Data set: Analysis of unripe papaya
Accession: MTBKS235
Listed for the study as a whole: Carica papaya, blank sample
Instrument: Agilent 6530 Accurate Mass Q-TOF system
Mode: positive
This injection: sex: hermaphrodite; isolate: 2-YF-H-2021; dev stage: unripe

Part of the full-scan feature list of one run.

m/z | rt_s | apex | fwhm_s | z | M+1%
143.958 | 687 | 1.5e3 | 4 | - | -
98.974 | 687 | 1.3e3 | 2 | - | -
131.930 | 687 | 1.4e3 | 16 | - | -
204.984 | 687 | 1.3e3 | 13 | - | -
189.969 | 687 | 1.2e3 | 3 | - | -
142.960 | 688 | 1.8e3 | 3 | - | -
186.960 | 688 | 1.5e3 | 8 | - | -
959.966 | 688 | 2.0e3 | 9 | - | -
137.965 | 688 | 1.2e3 | 2 | - | -
99.926 | 689 | 1.3e3 | 19 | - | -
98.979 | 689 | 1.4e3 | 4 | - | -
249.995 | 690 | 2.6e3 | 38 | - | -
139.966 | 691 | 1.7e3 | 7 | - | -
189.965 | 691 | 1.2e3 | 2 | - | -
186.967 | 691 | 1.4e3 | 2 | - | -
159.968 | 694 | 1.2e3 | 6 | - | -
98.981 | 694 | 1.4e3 | 3 | - | -
124.963 | 694 | 1.2e3 | 20 | - | -
122.053 | 695 | 2.9e3 | 21 | - | -
140.955 | 695 | 2.5e3 | 9 | - | -
112.959 | 695 | 1.3e3 | 5 | - | -
156.972 | 696 | 1.2e3 | 2 | - | -
99.927 | 696 | 1.2e3 | 10 | - | -
176.028 | 696 | 1.2e3 | 2 | - | -
172.974 | 699 | 1.1e3 | 5 | - | -
189.964 | 699 | 1.2e3 | 3 | - | -
159.967 | 699 | 1.1e3 | 4 | - | -
112.957 | 699 | 1.5e3 | 20 | - | -
140.957 | 701 | 1.9e3 | 2 | - | -
186.965 | 701 | 1.5e3 | 2 | - | -
140.954 | 702 | 2.4e3 | 2 | - | -
204.984 | 702 | 1.5e3 | 16 | - | -
959.964 | 703 | 2.2e3 | 13 | - | -
172.976 | 703 | 1.2e3 | 3 | - | -
117.935 | 704 | 1.7e3 | 24 | - | -
186.963 | 704 | 1.3e3 | 3 | - | -
139.966 | 705 | 1.6e3 | 14 | - | -
131.930 | 706 | 1.3e3 | 5 | - | -
116.053 | 707 | 1.7e3 | 12 | - | -
169.050 | 708 | 2.0e3 | 19 | - | -
100.934 | 708 | 1.3e3 | 2 | - | -
142.962 | 708 | 2.2e3 | 11 | - | -
383.011 | 708 | 2.2e3 | 18 | - | -
463.975 | 709 | 1.2e3 | 20 | - | -
186.960 | 709 | 1.6e3 | 2 | - | -
191.954 | 709 | 2.2e3 | 38 | - | -
114.982 | 710 | 1.8e3 | 57 | - | -
312.089 | 710 | 2.5e3 | 12 | - | -
111.983 | 710 | 1.3e3 | 24 | - | -
156.971 | 711 | 1.2e3 | 3 | - | -
331.103 | 711 | 1.2e3 | 12 | - | -
98.974 | 711 | 1.3e3 | 9 | - | -
154.967 | 712 | 1.5e3 | 15 | - | -
122.054 | 713 | 2.8e3 | 15 | - | -
315.108 | 713 | 1.8e3 | 23 | - | -
157.966 | 713 | 1.8e3 | 9 | - | -
121.139 | 713 | 1.7e3 | 6 | - | -
204.981 | 713 | 1.2e3 | 3 | - | -
186.962 | 714 | 1.4e3 | 2 | - | -
59.050 | 714 | 1.2e3 | 5 | - | -
142.964 | 715 | 1.3e3 | 2 | - | -
140.956 | 716 | 2.0e3 | 4 | - | -
186.961 | 717 | 1.6e3 | 2 | - | -
121.138 | 717 | 1.6e3 | 12 | - | -
157.999 | 717 | 2.5e3 | 6 | - | -
186.965 | 718 | 1.3e3 | 3 | - | -
131.930 | 718 | 1.2e3 | 15 | - | -
99.926 | 719 | 1.3e3 | 8 | - | -
172.973 | 720 | 1.4e3 | 9 | - | -
204.985 | 720 | 1.2e3 | 6 | - | -
140.954 | 720 | 2.7e3 | 10 | - | -
142.962 | 720 | 2.0e3 | 7 | - | -
100.938 | 720 | 1.2e3 | 3 | - | -
98.978 | 721 | 1.3e3 | 3 | - | -
186.966 | 724 | 1.2e3 | 4 | - | -
189.968 | 724 | 1.2e3 | 3 | - | -
204.985 | 724 | 1.3e3 | 2 | - | -
98.977 | 725 | 1.2e3 | 4 | - | -
131.930 | 725 | 1.5e3 | 15 | - | -
99.926 | 725 | 1.2e3 | 9 | - | -
143.959 | 726 | 1.7e3 | 28 | - | -
158.000 | 726 | 2.4e3 | 25 | - | -
99.968 | 726 | 1.4e3 | 38 | - | -
204.982 | 727 | 1.3e3 | 10 | - | -
154.965 | 727 | 1.5e3 | 5 | - | -
189.963 | 728 | 1.2e3 | 2 | - | -
157.966 | 728 | 2.1e3 | 61 | - | -
959.964 | 728 | 2.0e3 | 21 | - | -
176.029 | 729 | 1.2e3 | 5 | - | -
114.980 | 729 | 1.2e3 | 4 | - | -
116.053 | 730 | 2.4e3 | 6 | - | -
959.965 | 730 | 2.1e3 | 13 | - | -
199.999 | 731 | 2.2e3 | 30 | - | -
139.968 | 731 | 1.2e3 | 2 | - | -
159.969 | 732 | 1.5e3 | 7 | - | -
186.962 | 733 | 1.5e3 | 11 | - | -
172.974 | 733 | 1.3e3 | 2 | - | -
143.962 | 734 | 1.3e3 | 2 | - | -
98.978 | 734 | 1.4e3 | 2 | - | -
189.968 | 735 | 1.5e3 | 7 | - | -
204.984 | 735 | 1.4e3 | 10 | - | -
176.028 | 735 | 1.3e3 | 8 | - | -
112.958 | 736 | 1.5e3 | 6 | - | -
100.932 | 736 | 1.3e3 | 2 | - | -
189.968 | 737 | 1.2e3 | 1 | - | -
142.962 | 737 | 1.9e3 | 21 | - | -
112.957 | 739 | 1.4e3 | 6 | - | -
189.971 | 740 | 1.2e3 | 2 | - | -
159.969 | 742 | 1.2e3 | 9 | - | -
100.934 | 742 | 1.4e3 | 4 | - | -
199.997 | 743 | 1.8e3 | 4 | - | -
176.026 | 743 | 1.3e3 | 12 | - | -
139.968 | 744 | 1.3e3 | 2 | - | -
191.954 | 744 | 2.1e3 | 37 | - | -
109.945 | 746 | 1.3e3 | 1 | - | -
142.963 | 746 | 1.7e3 | 4 | - | -
154.966 | 746 | 1.3e3 | 15 | - | -
111.984 | 747 | 1.4e3 | 22 | - | -
186.964 | 750 | 1.2e3 | 3 | - | -
100.933 | 752 | 1.3e3 | 2 | - | -
154.965 | 752 | 1.2e3 | 3 | - | -
159.968 | 752 | 1.2e3 | 2 | - | -
142.962 | 752 | 2.0e3 | 32 | - | -
114.983 | 752 | 1.5e3 | 48 | - | -
959.964 | 752 | 1.6e3 | 21 | - | -
139.965 | 753 | 1.6e3 | 11 | - | -
100.933 | 753 | 1.3e3 | 1 | - | -
233.985 | 754 | 1.2e3 | 8 | - | -
204.983 | 754 | 1.3e3 | 11 | - | -
189.963 | 755 | 1.3e3 | 7 | - | -
217.955 | 755 | 1.3e3 | 13 | - | -
237.982 | 756 | 1.2e3 | 3 | - | -
748.033 | 756 | 1.1e3 | 1 | - | -
237.978 | 756 | 1.4e3 | 13 | - | -
99.927 | 756 | 1.3e3 | 5 | - | -
139.967 | 757 | 1.4e3 | 4 | - | -
130.925 | 757 | 1.7e3 | 75 | - | -
191.954 | 759 | 2.1e3 | 6 | - | -
172.973 | 759 | 1.3e3 | 7 | - | -
150.045 | 759 | 1.6e3 | 22 | - | -
139.964 | 759 | 1.3e3 | 5 | - | -
99.968 | 759 | 1.2e3 | 33 | - | -
116.053 | 760 | 2.0e3 | 11 | - | -
98.974 | 760 | 1.2e3 | 6 | - | -
70.958 | 760 | 1.3e3 | 9 | - | -
143.961 | 761 | 1.2e3 | 3 | - | -
158.000 | 761 | 2.3e3 | 19 | - | -
189.963 | 761 | 1.4e3 | 2 | - | -
117.938 | 762 | 1.3e3 | 2 | - | -
99.927 | 763 | 1.3e3 | 7 | - | -
139.965 | 764 | 1.4e3 | 10 | - | -
112.958 | 764 | 1.2e3 | 5 | - | -
100.933 | 765 | 1.3e3 | 7 | - | -
122.053 | 765 | 2.8e3 | 21 | - | -
150.044 | 765 | 1.4e3 | 4 | - | -
70.958 | 766 | 1.4e3 | 10 | - | -
131.930 | 766 | 1.7e3 | 39 | - | -
182.981 | 767 | 2.5e3 | 4 | - | -
112.957 | 767 | 1.3e3 | 24 | - | -
100.937 | 768 | 1.2e3 | 2 | - | -
237.976 | 769 | 1.2e3 | 2 | - | -
237.980 | 770 | 1.3e3 | 9 | - | -
100.931 | 770 | 1.3e3 | 2 | - | -
217.954 | 770 | 1.7e3 | 3 | - | -
126.963 | 771 | 1.2e3 | 3 | - | -
694.140 | 772 | 1.3e3 | 20 | - | -
121.138 | 772 | 1.8e3 | 21 | - | -
182.985 | 772 | 2.9e3 | 1 | - | -
189.966 | 773 | 1.2e3 | 9 | - | -
204.986 | 773 | 1.2e3 | 2 | - | -
222.953 | 773 | 1.6e3 | 5 | - | -
199.999 | 774 | 1.8e3 | 11 | - | -
959.964 | 774 | 1.7e3 | 21 | - | -
191.954 | 775 | 2.7e3 | 18 | - | -
98.975 | 776 | 1.3e3 | 4 | - | -
217.956 | 776 | 1.2e3 | 21 | - | -
158.000 | 776 | 2.2e3 | 19 | - | -
182.982 | 777 | 2.7e3 | 51 | - | -
143.959 | 777 | 1.6e3 | 29 | - | -
122.053 | 778 | 2.7e3 | 21 | - | -
100.932 | 779 | 1.2e3 | 9 | - | -
199.999 | 780 | 1.7e3 | 18 | - | -
172.974 | 780 | 1.2e3 | 7 | - | -
157.965 | 782 | 1.4e3 | 2 | - | -
99.926 | 782 | 1.3e3 | 31 | - | -
142.961 | 783 | 1.3e3 | 3 | - | -
191.954 | 783 | 2.0e3 | 23 | - | -
113.963 | 784 | 1.6e3 | 15 | - | -
157.966 | 784 | 1.4e3 | 3 | - | -
154.966 | 785 | 1.4e3 | 3 | - | -
111.983 | 785 | 1.4e3 | 55 | - | -
186.965 | 785 | 1.3e3 | 11 | - | -
142.965 | 786 | 1.3e3 | 4 | - | -
139.964 | 787 | 1.4e3 | 3 | - | -
204.983 | 787 | 1.6e3 | 33 | - | -
175.976 | 791 | 2.6e3 | 42 | - | -
204.983 | 792 | 1.5e3 | 17 | - | -
158.002 | 792 | 1.7e3 | 3 | - | -
142.961 | 792 | 1.2e3 | 2 | - | -
237.980 | 793 | 1.2e3 | 2 | - | -
109.944 | 794 | 1.2e3 | 11 | - | -
159.968 | 794 | 1.2e3 | 11 | - | -
694.141 | 794 | 1.1e3 | 21 | - | -
114.983 | 795 | 1.3e3 | 11 | - | -
139.967 | 795 | 1.6e3 | 7 | - | -
189.966 | 796 | 1.2e3 | 3 | - | -
186.960 | 796 | 1.3e3 | 3 | - | -
137.962 | 797 | 1.2e3 | 2 | - | -
154.968 | 797 | 1.3e3 | 25 | - | -
959.965 | 798 | 1.7e3 | 20 | - | -
371.237 | 799 | 1.6e3 | 15 | - | -
98.974 | 799 | 1.2e3 | 2 | - | -
99.968 | 800 | 1.2e3 | 23 | - | -
186.961 | 800 | 1.3e3 | 3 | - | -
199.999 | 803 | 1.5e3 | 31 | - | -
139.967 | 804 | 1.4e3 | 3 | - | -
117.934 | 804 | 1.3e3 | 4 | - | -
142.961 | 805 | 1.6e3 | 12 | - | -
130.968 | 805 | 1.6e3 | 4 | - | -
112.957 | 806 | 1.4e3 | 10 | - | -
186.958 | 807 | 1.6e3 | 2 | - | -
113.963 | 808 | 1.8e3 | 20 | - | -
157.965 | 808 | 2.2e3 | 57 | - | -
133.067 | 808 | 1.5e3 | 15 | - | -
117.935 | 808 | 1.5e3 | 13 | - | -
204.984 | 809 | 1.3e3 | 3 | - | -
139.965 | 809 | 1.2e3 | 5 | - | -
114.981 | 809 | 1.3e3 | 17 | - | -
249.997 | 811 | 1.8e3 | 3 | - | -
131.930 | 811 | 1.2e3 | 9 | - | -
191.954 | 811 | 1.6e3 | 19 | - | -
139.965 | 811 | 1.3e3 | 4 | - | -
124.964 | 813 | 1.3e3 | 2 | - | -
249.994 | 814 | 1.8e3 | 7 | - | -
99.926 | 814 | 1.5e3 | 22 | - | -
154.964 | 815 | 1.2e3 | 2 | - | -
139.964 | 816 | 1.2e3 | 1 | - | -
124.961 | 817 | 1.2e3 | 6 | - | -
143.959 | 817 | 1.3e3 | 4 | - | -
100.933 | 818 | 1.2e3 | 8 | - | -
125.095 | 818 | 1.5e3 | 10 | - | -
345.151 | 819 | 1.3e3 | 6 | - | -
113.965 | 820 | 1.7e3 | 5 | - | -
114.981 | 821 | 1.3e3 | 22 | - | -
154.967 | 822 | 1.2e3 | 6 | - | -
111.984 | 822 | 1.5e3 | 13 | - | -
249.995 | 824 | 1.8e3 | 15 | - | -
113.963 | 826 | 1.7e3 | 16 | - | -
172.973 | 827 | 1.3e3 | 3 | - | -
186.957 | 827 | 1.4e3 | 5 | - | -
99.927 | 828 | 1.3e3 | 5 | - | -
959.965 | 830 | 1.5e3 | 21 | - | -
112.959 | 830 | 1.3e3 | 5 | - | -
122.053 | 831 | 2.9e3 | 21 | - | -
142.965 | 832 | 1.3e3 | 6 | - | -
154.968 | 833 | 1.3e3 | 7 | - | -
172.971 | 834 | 1.2e3 | 11 | - | -
694.142 | 835 | 1.3e3 | 6 | - | -
87.925 | 837 | 1.8e3 | 31 | - | -
139.964 | 838 | 1.2e3 | 3 | - | -
124.962 | 838 | 1.2e3 | 25 | - | -
182.979 | 839 | 1.7e3 | 3 | - | -
99.927 | 839 | 1.4e3 | 8 | - | -
186.960 | 839 | 1.4e3 | 8 | - | -
199.999 | 840 | 1.5e3 | 17 | - | -
959.964 | 840 | 1.3e3 | 6 | - | -
130.968 | 841 | 1.5e3 | 4 | - | -
70.958 | 842 | 1.2e3 | 24 | - | -
131.930 | 842 | 1.3e3 | 34 | - | -
249.995 | 842 | 1.1e3 | 6 | - | -
139.968 | 843 | 1.2e3 | 5 | - | -
176.929 | 844 | 1.5e3 | 1 | - | -
182.982 | 844 | 2.4e3 | 33 | - | -
142.961 | 845 | 1.6e3 | 20 | - | -
385.251 | 846 | 1.3e3 | 5 | - | -
959.964 | 846 | 1.2e3 | 8 | - | -
109.944 | 848 | 1.3e3 | 13 | - | -
99.925 | 850 | 1.5e3 | 8 | - | -
98.961 | 850 | 1.2e3 | 2 | - | -
122.053 | 850 | 2.7e3 | 21 | - | -
186.960 | 850 | 1.3e3 | 3 | - | -
199.997 | 852 | 1.2e3 | 2 | - | -
176.929 | 853 | 1.7e3 | 1 | - | -
114.981 | 853 | 1.2e3 | 10 | - | -
384.252 | 856 | 1.4e3 | 1 | - | -
100.934 | 856 | 1.5e3 | 3 | - | -
99.926 | 856 | 1.4e3 | 19 | - | -
232.979 | 857 | 1.4e3 | 7 | - | -
112.957 | 857 | 1.3e3 | 9 | - | -
113.963 | 857 | 2.0e3 | 38 | - | -
182.982 | 858 | 1.7e3 | 3 | - | -
186.959 | 858 | 1.5e3 | 6 | - | -
959.963 | 859 | 1.3e3 | 5 | - | -
131.930 | 860 | 1.2e3 | 11 | - | -
209.138 | 860 | 2.5e3 | 7 | - | -
109.944 | 860 | 1.2e3 | 10 | - | -
186.959 | 861 | 1.4e3 | 9 | - | -
140.953 | 862 | 3.0e3 | 135 | - | -
199.998 | 864 | 1.2e3 | 4 | - | -
172.973 | 864 | 1.3e3 | 3 | - | -
114.982 | 864 | 1.2e3 | 6 | - | -
112.956 | 864 | 1.2e3 | 11 | - | -
182.981 | 866 | 1.8e3 | 12 | - | -
232.980 | 866 | 1.6e3 | 19 | - | -
580.296 | 867 | 1.9e3 | 5 | - | -
959.966 | 869 | 1.4e3 | 15 | - | -
135.100 | 869 | 1.3e3 | 4 | - | -
109.944 | 870 | 1.3e3 | 8 | - | -
136.061 | 871 | 1.5e3 | 5 | - | -
434.236 | 871 | 2.8e3 | 6 | - | -
299.099 | 872 | 1.6e3 | 5 | - | -
182.978 | 873 | 1.6e3 | 2 | - | -
113.965 | 873 | 1.5e3 | 3 | - | -
59.050 | 873 | 1.9e3 | 22 | - | -
332.132 | 873 | 1.7e3 | 6 | - | -
135.101 | 873 | 1.2e3 | 5 | - | -
112.958 | 874 | 1.3e3 | 17 | - | -
157.965 | 875 | 2.0e3 | 64 | - | -
186.958 | 876 | 1.5e3 | 3 | - | -
147.043 | 876 | 1.3e3 | 9 | - | -
274.202 | 877 | 1.2e3 | 2 | - | -
186.960 | 878 | 1.3e3 | 1 | - | -
301.127 | 879 | 1.7e3 | 5 | - | -
172.973 | 879 | 1.2e3 | 12 | - | -
113.964 | 880 | 1.8e3 | 17 | - | -
131.929 | 882 | 1.3e3 | 9 | - | -
206.100 | 883 | 2.1e3 | 4 | - | -
112.956 | 883 | 1.9e3 | 2 | - | -
175.976 | 883 | 2.8e3 | 155 | - | -
109.944 | 883 | 1.6e3 | 19 | - | -
209.090 | 883 | 1.3e3 | 5 | - | -
135.101 | 883 | 1.2e3 | 11 | - | -
113.962 | 884 | 1.4e3 | 3 | - | -
418.404 | 884 | 1.4e3 | 4 | - | -
420.248 | 885 | 1.5e3 | 6 | - | -
182.981 | 885 | 1.9e3 | 22 | - | -
117.935 | 886 | 1.4e3 | 31 | - | -
131.930 | 886 | 1.2e3 | 4 | - | -
142.962 | 887 | 1.3e3 | 19 | - | -
232.980 | 887 | 1.2e3 | 12 | - | -
158.003 | 888 | 2.5e3 | 4 | - | -
186.960 | 888 | 1.3e3 | 4 | - | -
121.139 | 889 | 1.5e3 | 16 | - | -
186.956 | 890 | 1.4e3 | 3 | - | -
114.091 | 891 | 1.5e3 | 14 | - | -
172.975 | 893 | 1.2e3 | 5 | - | -
122.053 | 894 | 2.4e3 | 21 | - | -
186.958 | 894 | 1.3e3 | 4 | - | -
257.193 | 895 | 1.6e3 | 5 | - | -
112.957 | 895 | 1.3e3 | 9 | - | -
218.102 | 897 | 2.0e3 | 5 | - | -
131.929 | 897 | 1.2e3 | 16 | - | -
130.966 | 898 | 2.0e3 | 102 | - | -
182.982 | 900 | 1.8e3 | 6 | - | -
231.170 | 902 | 1.9e3 | 5 | - | -
186.957 | 902 | 1.3e3 | 2 | - | -
59.050 | 903 | 1.4e3 | 9 | - | -
109.943 | 904 | 1.2e3 | 3 | - | -
550.288 | 904 | 1.7e3 | 4 | - | -
112.957 | 905 | 1.5e3 | 14 | - | -
99.926 | 906 | 1.4e3 | 73 | - | -
580.297 | 906 | 1.3e3 | 4 | - | -
959.966 | 906 | 1.2e3 | 5 | - | -
121.138 | 908 | 1.4e3 | 3 | - | -
109.944 | 908 | 1.2e3 | 6 | - | -
59.051 | 909 | 1.4e3 | 8 | - | -
135.101 | 912 | 1.9e3 | 25 | - | -
130.964 | 912 | 1.3e3 | 3 | - | -
186.959 | 913 | 1.7e3 | 13 | - | -
77.502 | 913 | 1.2e3 | 5 | - | -
147.043 | 914 | 1.8e3 | 6 | - | -
109.945 | 915 | 1.2e3 | 3 | - | -
131.930 | 915 | 1.3e3 | 14 | - | -
100.932 | 918 | 1.2e3 | 3 | - | -
182.981 | 919 | 1.8e3 | 17 | - | -
157.966 | 919 | 1.8e3 | 35 | - | -
412.280 | 920 | 2.6e3 | 6 | - | -
182.977 | 920 | 1.5e3 | 3 | - | -
112.958 | 920 | 1.2e3 | 11 | - | -
154.966 | 922 | 1.2e3 | 6 | - | -
422.105 | 924 | 2.8e3 | 5 | - | -
152.070 | 924 | 2.4e3 | 5 | - | -
580.295 | 925 | 1.4e3 | 5 | - | -
186.959 | 925 | 1.2e3 | 4 | - | -
142.961 | 927 | 1.4e3 | 10 | - | -
182.982 | 928 | 1.5e3 | 5 | - | -
130.967 | 929 | 1.8e3 | 15 | - | -
666.296 | 930 | 1.4e3 | 5 | - | -
113.963 | 934 | 1.8e3 | 82 | - | -
312.164 | 934 | 1.3e3 | 3 | - | -
109.944 | 934 | 1.3e3 | 3 | - | -
182.982 | 936 | 1.6e3 | 5 | - | -
177.054 | 938 | 1.6e3 | 3 | - | -
112.956 | 938 | 1.2e3 | 10 | - | -
131.931 | 939 | 1.3e3 | 3 | - | -
182.980 | 940 | 1.8e3 | 12 | - | -
117.935 | 942 | 1.6e3 | 41 | - | -
122.053 | 942 | 2.7e3 | 21 | - | -
158.001 | 945 | 2.9e3 | 51 | - | -
124.963 | 945 | 1.2e3 | 19 | - | -
